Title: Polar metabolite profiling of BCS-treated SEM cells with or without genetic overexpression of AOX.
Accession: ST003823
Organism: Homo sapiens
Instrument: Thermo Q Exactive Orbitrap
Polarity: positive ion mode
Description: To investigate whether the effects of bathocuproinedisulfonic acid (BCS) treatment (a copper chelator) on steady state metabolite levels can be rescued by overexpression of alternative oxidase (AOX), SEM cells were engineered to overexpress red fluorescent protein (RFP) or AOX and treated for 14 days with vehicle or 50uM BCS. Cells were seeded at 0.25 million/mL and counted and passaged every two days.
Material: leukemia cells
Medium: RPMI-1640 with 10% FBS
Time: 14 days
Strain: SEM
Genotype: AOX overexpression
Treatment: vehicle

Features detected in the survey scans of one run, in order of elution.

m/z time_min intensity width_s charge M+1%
120.069 7.01 3.5e4 9 - -
444.377 7.04 1.6e5 115 - -
440.941 7.04 1.1e5 72 - -
174.204 7.04 1.0e5 173 - -
166.122 7.04 6.0e4 9 - -
120.061 7.04 3.9e4 14 - -
374.985 7.06 6.6e4 30 - -
174.997 7.06 6.5e4 20 - -
416.001 7.06 3.8e4 35 - -
85.028 7.06 3.8e4 14 - -
232.042 7.09 2.1e5 29 - -
367.091 7.09 1.5e5 24 - -
103.039 7.09 1.1e5 23 - -
162.997 7.09 8.6e4 15 - -
157.133 7.09 8.2e4 50 - -
166.051 7.09 7.4e4 35 - -
162.008 7.09 6.6e4 30 - -
234.982 7.09 6.5e4 14 - -
309.039 7.09 6.3e4 47 - -
380.993 7.09 5.7e4 17 - -
224.039 7.09 5.1e4 15 - -
243.964 7.09 3.8e4 11 - -
89.107 7.09 3.7e4 35 - -
185.092 7.12 5.8e5 87 1 8
181.028 7.12 4.9e5 30 - -
140.002 7.12 3.1e5 29 - -
206.077 7.12 1.4e5 30 - -
222.054 7.12 1.2e5 33 - -
721.500 7.12 1.2e5 83 - -
146.165 7.12 8.8e4 23 - -
183.061 7.12 6.7e4 23 - -
142.035 7.12 6.0e4 27 - -
184.144 7.12 6.0e4 8 - -
199.001 7.12 6.0e4 24 - -
120.070 7.12 3.7e4 6 - -
241.079 7.14 2.0e5 8 - -
461.357 7.14 1.1e5 97 1 31
246.074 7.14 7.0e4 47 - -
132.095 7.14 5.8e4 11 - -
114.127 7.14 4.7e4 14 - -
125.107 7.14 4.5e4 30 - -
234.076 7.17 5.9e5 87 - -
159.185 7.17 2.1e5 152 - -
299.083 7.17 1.6e5 12 - -
413.139 7.17 1.4e5 10 - -
204.043 7.17 1.3e5 18 - -
230.113 7.17 1.2e5 13 - -
267.108 7.17 8.3e4 7 - -
198.087 7.17 7.3e4 7 - -
806.934 7.17 6.6e4 7 - -
98.975 7.17 5.2e4 14 - -
426.940 7.17 5.0e4 7 - -
263.041 7.17 4.7e4 42 - -
219.097 7.19 5.4e5 10 - -
189.087 7.19 4.5e5 9 - -
776.958 7.19 3.5e5 9 1 34
754.976 7.19 2.0e5 7 1 37
280.089 7.19 1.6e5 6 - -
600.072 7.19 1.4e5 10 - -
653.099 7.19 1.0e5 7 - -
792.931 7.19 9.2e4 9 - -
433.136 7.19 9.1e4 7 - -
188.055 7.19 9.1e4 6 - -
144.065 7.19 8.8e4 25 - -
201.087 7.19 8.6e4 12 - -
429.999 7.19 8.2e4 6 - -
601.332 7.19 8.0e4 9 - -
228.097 7.19 7.5e4 9 - -
213.087 7.19 7.5e4 12 - -
126.055 7.19 7.1e4 21 - -
279.057 7.19 7.1e4 7 - -
155.081 7.19 5.9e4 51 - -
175.090 7.19 5.5e4 90 - -
287.086 7.19 5.4e4 7 - -
202.107 7.19 4.5e4 15 - -
261.143 7.22 5.3e5 12 - -
139.050 7.22 3.8e5 10 - -
191.102 7.22 3.7e5 10 - -
256.092 7.22 3.7e5 9 - -
187.107 7.22 3.2e5 10 - -
319.019 7.22 2.9e5 10 - -
167.081 7.22 2.8e5 10 - -
559.994 7.22 2.6e5 10 1 26
245.076 7.22 2.4e5 10 - -
164.091 7.22 2.1e5 12 - -
123.096 7.22 2.0e5 12 - -
217.081 7.22 1.8e5 10 - -
101.107 7.22 1.7e5 15 - -
258.107 7.22 1.6e5 9 - -
172.060 7.22 1.6e5 13 - -
297.068 7.22 1.5e5 10 - -
325.062 7.22 1.4e5 7 - -
274.079 7.22 1.3e5 7 - -
171.076 7.22 1.3e5 10 - -
348.992 7.22 1.3e5 10 - -
276.070 7.22 1.2e5 9 - -
174.076 7.22 1.1e5 12 - -
160.096 7.22 1.1e5 73 - -
205.081 7.22 1.0e5 7 - -
486.061 7.22 1.0e5 6 - -
280.161 7.22 7.5e4 202 - -
129.065 7.22 7.2e4 16 - -
258.096 7.22 7.1e4 7 - -
273.071 7.22 7.0e4 6 - -
176.128 7.22 6.1e4 15 - -
95.060 7.22 5.5e4 53 - -
227.102 7.22 5.3e4 9 - -
294.081 7.22 5.1e4 10 - -
271.091 7.22 5.0e4 9 - -
199.096 7.22 4.6e4 95 - -
216.097 7.22 4.5e4 6 - -
190.107 7.24 5.6e5 12 - -
158.044 7.24 3.1e5 10 - -
168.011 7.24 3.0e5 15 - -
207.062 7.24 2.2e5 9 - -
157.060 7.24 2.2e5 9 - -
117.067 7.24 1.9e5 9 - -
433.106 7.24 1.9e5 9 - -
194.048 7.24 1.9e5 18 - -
205.118 7.24 1.7e5 10 - -
346.052 7.24 1.7e5 7 - -
259.092 7.24 1.6e5 15 - -
244.081 7.24 1.3e5 9 - -
141.066 7.24 1.2e5 13 - -
304.149 7.24 9.7e4 6 - -
173.092 7.24 8.9e4 10 - -
76.088 7.24 8.6e4 10 - -
183.076 7.24 7.7e4 15 - -
196.096 7.24 6.6e4 12 - -
233.174 7.24 5.9e4 168 - -
288.202 7.24 5.7e4 15 - -
195.076 7.24 5.6e4 6 - -
168.076 7.24 5.4e4 15 - -
112.039 7.24 5.3e4 25 - -
171.101 7.24 5.2e4 82 - -
180.101 7.24 4.5e4 71 - -
216.122 7.24 4.5e4 15 - -
211.132 7.24 4.3e4 47 - -
162.112 7.24 3.6e4 29 - -
160.133 7.26 5.6e5 10 - -
387.101 7.26 3.7e5 9 - -
217.117 7.26 2.7e5 12 - -
270.073 7.26 2.3e5 7 - -
538.003 7.26 2.3e5 9 - -
320.076 7.26 2.0e5 9 - -
128.034 7.26 1.5e5 10 - -
176.992 7.26 1.1e5 6 - -
221.112 7.26 9.4e4 47 - -
409.083 7.26 7.9e4 9 - -
158.081 7.26 7.2e4 26 - -
159.112 7.26 6.9e4 66 - -
304.247 7.26 6.6e4 48 - -
274.273 7.26 6.5e4 24 - -
277.135 7.26 6.1e4 12 - -
142.050 7.26 5.8e4 15 - -
431.382 7.26 5.7e4 10 - -
164.055 7.26 5.7e4 15 - -
186.076 7.26 5.6e4 12 - -
114.055 7.26 5.4e4 15 - -
188.091 7.26 5.3e4 13 - -
71.085 7.26 4.8e4 18 - -
137.096 7.26 4.5e4 50 - -
116.074 7.29 5.2e5 18 - -
155.010 7.29 2.6e5 9 - -
122.079 7.29 2.3e5 7 - -
176.091 7.29 2.0e5 13 - -
288.070 7.29 1.9e5 9 - -
127.050 7.29 1.1e5 12 - -
602.993 7.29 7.3e4 12 - -
152.016 7.29 6.9e4 80 - -
537.165 7.29 6.6e4 51 - -
140.034 7.29 5.9e4 7 - -
396.964 7.29 5.9e4 6 - -
383.215 7.29 5.1e4 10 - -
220.117 7.29 4.6e4 10 - -
97.076 7.29 4.5e4 45 - -
179.063 7.29 4.3e4 60 - -
116.065 7.31 4.0e5 12 - -
116.103 7.31 3.4e5 9 - -
157.097 7.31 1.6e5 15 - -
481.112 7.31 1.6e5 12 - -
187.180 7.31 1.5e5 65 - -
116.063 7.31 1.4e5 19 - -
244.093 7.31 1.2e5 10 - -
314.145 7.31 8.7e4 69 - -
142.122 7.31 8.0e4 95 - -
186.148 7.31 7.0e4 62 - -
359.252 7.31 6.9e4 15 - -
294.226 7.31 6.8e4 63 - -
304.065 7.31 6.6e4 9 - -
198.185 7.31 6.5e4 53 - -
442.097 7.31 6.2e4 9 - -
96.044 7.31 6.1e4 107 - -
184.180 7.31 5.9e4 65 - -
445.381 7.31 5.7e4 68 - -
219.174 7.31 5.2e4 7 - -
154.049 7.31 5.1e4 63 - -
150.112 7.31 4.8e4 13 - -
283.131 7.31 4.8e4 12 - -
152.047 7.34 4.3e5 198 - -
